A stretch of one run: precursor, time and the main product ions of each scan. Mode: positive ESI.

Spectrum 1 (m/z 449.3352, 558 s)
  m/z (Th)          I
---------------------
    59.062        100
    88.109          5
   117.074          8
   149.022          3

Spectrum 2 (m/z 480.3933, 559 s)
  m/z (Th)          I
---------------------
    88.113        100
    88.122         13
    89.115         26
   209.029          7
   225.041          9
   281.051          5
   297.079          5
   355.075         24
   371.098          9

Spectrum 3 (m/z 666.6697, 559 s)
  m/z (Th)          I
---------------------
   284.296          4
   298.306          4
   316.315          2
   337.271          6
   354.368          2
   369.351         13
   370.353         16
   382.406          4
   384.324          2
   630.648          5
   631.601         11
   648.657         54
   649.599          5
   666.668        100

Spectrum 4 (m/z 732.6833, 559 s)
  m/z (Th)          I
---------------------
    88.114          4
   131.092          1
   184.073          3
   296.298          1
   337.287          1
   363.257          1
   367.337          3
   369.345          5
   700.641          3
   732.681        100

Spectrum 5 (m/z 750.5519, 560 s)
  m/z (Th)          I
---------------------
    88.114         13
   184.070          2
   343.146          2
   343.160          1
   505.425          1
   630.259          1
   750.552        100

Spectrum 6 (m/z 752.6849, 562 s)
  m/z (Th)          I
---------------------
    88.112         23
    89.117          8
   362.289          5
   369.338          2
   369.347          6
   369.354          3
   370.352          5
   392.282          3
   611.544         14
   648.390          4
   734.591          2
   752.686        100

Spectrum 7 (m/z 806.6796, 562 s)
  m/z (Th)          I
---------------------
   184.070          5
   495.420         11
   549.478         10
   575.497        100
   577.510         15
   623.501         12
   746.503          7
   746.545          7
   747.475         12
   747.506         11
   771.656          3
   789.630          5
   789.666         12
   806.680         91

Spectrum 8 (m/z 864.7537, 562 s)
  m/z (Th)          I
---------------------
   149.134          9
   184.070          3
   261.220          4
   313.279         14
   551.485         12
   567.450         55
   569.445         62
   569.459         49
   569.489         12
   577.514         12
   590.480         25
   591.476         13
   591.486         31
   592.502         13
   595.460         31
   597.483         50
   597.511         13
   603.533         32
   804.540         22
   829.742        100
   847.677         45
   847.742         22

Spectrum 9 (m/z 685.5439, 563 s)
  m/z (Th)          I
---------------------
   317.207          6
   356.065          1
   367.335         17
   368.340         22
   369.338          2
   370.360          1
   371.362          1
   386.353          1
   429.090          1
   430.083          1
   468.411          1
   650.578          1
   650.600          1
   685.549        100

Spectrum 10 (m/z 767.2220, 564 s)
  m/z (Th)          I
---------------------
    73.061          6
    88.114         13
   102.129         11
   184.066         13
   191.107          7
   207.031         12
   223.062         52
   266.999         17
   281.053         49
   297.084         14
   299.064         12
   341.015         42
   355.069        100
   355.095          4
   371.104         60
   429.091         66
   445.119         50
   503.107          5
   625.516          9
   749.623         13

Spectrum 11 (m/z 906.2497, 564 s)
  m/z (Th)          I
---------------------
   207.033          1
   221.083          3
   281.051          4
   295.102          1
   299.061          1
   341.017          5
   355.069         15
   359.027          1
   369.127          1
   400.984          1
   415.034          1
   429.088         21
   489.051          1
   503.106          2
   577.129          1
   889.223          1
   906.255        100

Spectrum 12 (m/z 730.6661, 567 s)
  m/z (Th)          I
---------------------
    88.113          3
   147.115          3
   165.090         39
   184.073          9
   313.254          5
   337.279          5
   339.306          4
   361.249          8
   369.351         14
   387.288          9
   551.336          4
   589.538          6
   662.672         16
   665.406          8
   665.437          3
   689.584          7
   695.484          3
   713.509          7
   713.542          6
   713.638        100
   713.690          7

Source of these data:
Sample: run type: pooled QC
Title: Metabolomics Workbench ST000663 - GNPS - Metabolic Syndrome Plasma Lipidomics
